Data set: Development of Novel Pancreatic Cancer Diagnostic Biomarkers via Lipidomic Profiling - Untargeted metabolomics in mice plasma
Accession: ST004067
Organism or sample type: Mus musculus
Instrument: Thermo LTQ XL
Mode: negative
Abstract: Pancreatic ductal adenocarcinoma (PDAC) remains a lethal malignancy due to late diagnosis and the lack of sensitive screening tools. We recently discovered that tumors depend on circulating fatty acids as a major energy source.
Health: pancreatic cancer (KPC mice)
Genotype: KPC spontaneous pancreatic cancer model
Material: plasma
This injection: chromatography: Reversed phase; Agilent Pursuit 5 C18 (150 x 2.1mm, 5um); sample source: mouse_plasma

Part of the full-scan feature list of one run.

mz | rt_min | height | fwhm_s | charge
139.0 | 8.35 | 2.2e4 | 4 | -
115.3 | 8.40 | 3.8e4 | 9 | -
103.0 | 8.44 | 3.6e4 | 7 | -
750.5 | 8.44 | 3.5e4 | 6 | -
201.1 | 8.44 | 3.1e4 | 12 | -
229.1 | 8.45 | 3.5e4 | 72 | -
299.3 | 8.45 | 3.4e4 | 24 | -
257.2 | 8.45 | 3.3e4 | 39 | -
543.5 | 8.49 | 1.3e5 | 8 | -
544.5 | 8.53 | 4.6e4 | 7 | -
173.1 | 8.54 | 6.3e4 | 84 | -
790.6 | 8.54 | 5.3e4 | 13 | -
187.1 | 8.54 | 4.2e4 | 44 | -
243.2 | 8.54 | 4.1e4 | 43 | -
271.2 | 8.54 | 3.6e4 | 20 | -
313.3 | 8.54 | 3.2e4 | 16 | -
285.2 | 8.54 | 3.1e4 | 27 | -
229.2 | 8.55 | 3.4e4 | 24 | -
609.6 | 8.57 | 4.6e4 | 6 | -
115.3 | 8.57 | 4.1e4 | 26 | -
139.0 | 8.57 | 3.7e4 | 24 | -
145.9 | 8.59 | 4.5e4 | 71 | -
852.7 | 8.60 | 1.7e5 | 7 | 1
250.1 | 8.60 | 8.0e4 | 194 | -
201.1 | 8.60 | 3.1e4 | 44 | -
93.4 | 8.60 | 3.4e4 | 18 | -
113.0 | 8.61 | 2.7e5 | 23 | -
249.0 | 8.65 | 4.7e4 | 16 | -
181.0 | 8.68 | 3.7e4 | 16 | -
299.3 | 8.68 | 2.7e4 | 8 | -
271.2 | 8.72 | 2.4e4 | 7 | -
145.1 | 8.77 | 2.8e4 | 23 | -
241.1 | 8.77 | 2.5e4 | 15 | -
131.1 | 8.77 | 2.4e4 | 16 | -
157.0 | 8.78 | 5.4e4 | 24 | -
77.2 | 8.78 | 4.0e4 | 43 | -
138.0 | 8.78 | 2.7e4 | 35 | -
127.0 | 8.78 | 2.6e4 | 11 | -
159.0 | 8.78 | 2.5e4 | 27 | -
199.0 | 8.82 | 2.5e4 | 24 | -
201.1 | 8.85 | 2.5e4 | 9 | -
806.6 | 8.91 | 3.6e4 | 7 | -
173.0 | 8.92 | 3.2e5 | 35 | -
160.9 | 8.92 | 3.6e4 | 27 | -
175.0 | 8.98 | 4.7e4 | 23 | -
193.0 | 8.98 | 3.8e4 | 23 | -
103.0 | 8.98 | 3.5e4 | 20 | -
832.6 | 8.99 | 9.0e4 | 11 | 1
527.4 | 8.99 | 4.4e4 | 7 | -
855.7 | 9.16 | 9.0e4 | 12 | 1
239.1 | 9.20 | 2.5e4 | 23 | -
187.1 | 9.23 | 3.6e4 | 28 | -
145.1 | 9.24 | 2.1e4 | 8 | -
201.1 | 9.30 | 3.4e4 | 26 | -
257.2 | 9.37 | 4.3e4 | 28 | -
229.1 | 9.40 | 4.1e4 | 36 | -
187.1 | 9.40 | 3.8e4 | 18 | -
690.6 | 9.45 | 7.2e4 | 10 | 1
285.2 | 9.45 | 3.5e4 | 29 | -
155.0 | 9.49 | 4.2e4 | 24 | -
243.2 | 9.49 | 3.6e4 | 27 | -
299.3 | 9.49 | 3.6e4 | 27 | -
229.2 | 9.50 | 4.0e4 | 5 | -
313.3 | 9.50 | 3.3e4 | 22 | -
684.6 | 9.62 | 2.6e5 | 12 | 1
828.7 | 9.62 | 1.1e5 | 10 | 1
527.4 | 9.62 | 9.8e4 | 9 | -
854.7 | 9.67 | 2.8e5 | 11 | 1
115.3 | 9.67 | 5.8e4 | 30 | -
711.6 | 9.67 | 5.1e4 | 8 | -
145.9 | 9.70 | 6.7e4 | 29 | -
77.2 | 9.70 | 5.7e4 | 9 | -
93.4 | 9.70 | 5.1e4 | 10 | -
856.7 | 9.70 | 4.8e4 | 7 | -
710.6 | 9.72 | 1.2e5 | 9 | -
229.2 | 9.79 | 4.2e4 | 4 | -
187.1 | 9.79 | 3.4e4 | 5 | -
313.3 | 9.87 | 3.8e4 | 31 | -
384.9 | 9.90 | 3.8e4 | 19 | -
571.5 | 9.91 | 2.5e5 | 9 | 1
249.0 | 9.91 | 2.1e5 | 44 | -
316.9 | 9.91 | 1.1e5 | 43 | -
257.2 | 9.91 | 4.9e4 | 32 | -
113.0 | 9.92 | 5.5e5 | 56 | -
103.0 | 9.92 | 4.5e4 | 28 | -
229.2 | 9.92 | 4.5e4 | 16 | -
243.2 | 9.92 | 4.5e4 | 20 | -
299.3 | 9.92 | 4.3e4 | 32 | -
271.2 | 9.92 | 4.2e4 | 19 | -
285.2 | 9.92 | 4.1e4 | 32 | -
201.1 | 9.92 | 3.7e4 | 30 | -
239.0 | 9.92 | 3.0e4 | 34 | -
181.0 | 9.93 | 1.1e5 | 49 | -
139.0 | 9.93 | 7.9e4 | 48 | -
173.1 | 9.93 | 6.5e4 | 36 | -
157.0 | 9.93 | 6.3e4 | 33 | -
155.0 | 9.93 | 6.1e4 | 34 | -
306.9 | 10.04 | 2.4e4 | 7 | -
187.1 | 10.22 | 3.2e4 | 10 | -
111.0 | 10.29 | 4.6e4 | 82 | -
857.7 | 10.40 | 1.1e5 | 15 | 1
842.7 | 10.40 | 6.4e4 | 8 | -
187.0 | 10.40 | 5.0e4 | 18 | -
669.6 | 10.40 | 3.1e4 | 11 | -
700.6 | 10.40 | 2.8e4 | 5 | -
138.0 | 10.40 | 2.5e4 | 12 | -
698.6 | 10.44 | 2.3e5 | 11 | -
652.6 | 10.44 | 3.5e4 | 6 | -
699.6 | 10.47 | 1.2e5 | 11 | -
115.3 | 10.47 | 5.2e4 | 7 | -
145.9 | 10.47 | 4.3e4 | 15 | -
77.2 | 10.47 | 3.4e4 | 15 | -
93.4 | 10.47 | 3.4e4 | 15 | -
229.1 | 10.49 | 2.7e4 | 6 | -
641.6 | 10.53 | 5.4e4 | 14 | -
299.3 | 10.53 | 3.3e4 | 50 | -
187.1 | 10.53 | 2.9e4 | 8 | -
115.3 | 10.54 | 4.1e4 | 19 | -
285.2 | 10.54 | 3.8e4 | 52 | -
257.2 | 10.54 | 3.7e4 | 53 | -
229.1 | 10.54 | 3.5e4 | 30 | -
187.1 | 10.57 | 3.1e4 | 22 | -
201.1 | 10.57 | 2.9e4 | 43 | -
327.3 | 10.57 | 2.8e4 | 7 | -
243.2 | 10.59 | 3.5e4 | 57 | -
271.2 | 10.59 | 3.4e4 | 51 | -
666.6 | 10.68 | 8.6e4 | 9 | 1
229.2 | 10.68 | 4.0e4 | 5 | -
313.3 | 10.68 | 3.4e4 | 43 | -
692.6 | 10.73 | 1.2e5 | 9 | 1
327.3 | 10.96 | 2.7e4 | 21 | -
229.2 | 11.22 | 3.4e4 | 10 | -
712.6 | 11.35 | 2.3e5 | 11 | 1
856.7 | 11.35 | 2.2e5 | 9 | 1
115.3 | 11.36 | 5.3e4 | 15 | -
145.9 | 11.36 | 4.6e4 | 8 | -
702.6 | 11.40 | 4.4e4 | 8 | -
175.0 | 11.46 | 2.6e4 | 7 | -
229.1 | 11.47 | 3.0e4 | 18 | -
299.3 | 11.47 | 3.0e4 | 14 | -
271.2 | 11.52 | 2.9e4 | 14 | -
680.6 | 11.66 | 4.6e4 | 11 | -
115.3 | 11.75 | 3.9e4 | 16 | -
599.5 | 11.78 | 4.9e5 | 9 | 1
257.2 | 11.78 | 3.6e4 | 82 | -
145.9 | 11.78 | 3.5e4 | 13 | -
243.2 | 11.80 | 3.2e4 | 77 | -
285.2 | 11.81 | 3.5e4 | 28 | -
187.1 | 11.81 | 3.0e4 | 23 | -
285.2 | 12.02 | 2.8e4 | 12 | -
306.9 | 12.11 | 4.6e4 | 53 | -
141.0 | 12.11 | 2.7e4 | 23 | -
187.0 | 12.11 | 2.7e4 | 22 | -
157.0 | 12.12 | 7.1e4 | 120 | -
175.0 | 12.12 | 3.6e4 | 51 | -
115.3 | 12.12 | 2.9e4 | 6 | -
127.0 | 12.12 | 2.5e4 | 15 | -
187.0 | 12.30 | 2.9e4 | 9 | -
111.0 | 12.31 | 3.9e4 | 150 | -
271.2 | 12.31 | 2.9e4 | 27 | -
229.1 | 12.38 | 3.0e4 | 20 | -
613.5 | 12.41 | 3.7e4 | 13 | -
115.3 | 12.41 | 3.1e4 | 12 | -
285.2 | 12.49 | 3.6e4 | 30 | -
859.7 | 12.49 | 2.8e4 | 13 | -
299.3 | 12.52 | 2.9e4 | 38 | -
313.3 | 12.52 | 2.7e4 | 12 | -
201.1 | 12.52 | 2.6e4 | 21 | -
669.6 | 12.53 | 3.8e4 | 15 | -
229.1 | 12.54 | 3.0e4 | 11 | -
187.0 | 12.61 | 2.9e4 | 20 | -
694.6 | 12.76 | 1.3e5 | 15 | -
141.0 | 12.79 | 2.1e4 | 4 | -
695.6 | 12.81 | 5.7e4 | 15 | -
684.6 | 12.81 | 3.8e4 | 11 | -
115.3 | 12.93 | 3.2e4 | 31 | -
257.2 | 12.94 | 3.1e4 | 148 | -
229.1 | 12.94 | 2.5e4 | 25 | -
313.3 | 13.13 | 2.7e4 | 9 | -
243.2 | 13.20 | 3.5e4 | 80 | -
229.1 | 13.20 | 3.2e4 | 27 | -
141.0 | 13.20 | 3.1e4 | 78 | -
115.3 | 13.20 | 3.0e4 | 22 | -
187.0 | 13.20 | 2.6e4 | 21 | -
271.2 | 13.39 | 2.9e4 | 71 | -
313.3 | 13.39 | 2.2e4 | 9 | -
313.3 | 13.50 | 2.4e4 | 14 | -
229.1 | 13.61 | 2.6e4 | 7 | -
115.3 | 13.69 | 2.8e4 | 24 | -
187.0 | 13.71 | 2.3e4 | 20 | -
115.3 | 14.05 | 2.4e4 | 9 | -
313.3 | 14.20 | 2.3e4 | 6 | -
627.6 | 14.22 | 1.7e5 | 11 | 1
285.2 | 14.22 | 3.3e4 | 165 | -
299.3 | 14.23 | 3.3e4 | 133 | -
115.3 | 14.23 | 3.2e4 | 27 | -
229.1 | 14.23 | 2.5e4 | 97 | -
271.2 | 14.37 | 2.6e4 | 43 | -
173.1 | 14.45 | 2.7e4 | 25 | -
313.3 | 14.46 | 2.1e4 | 9 | -
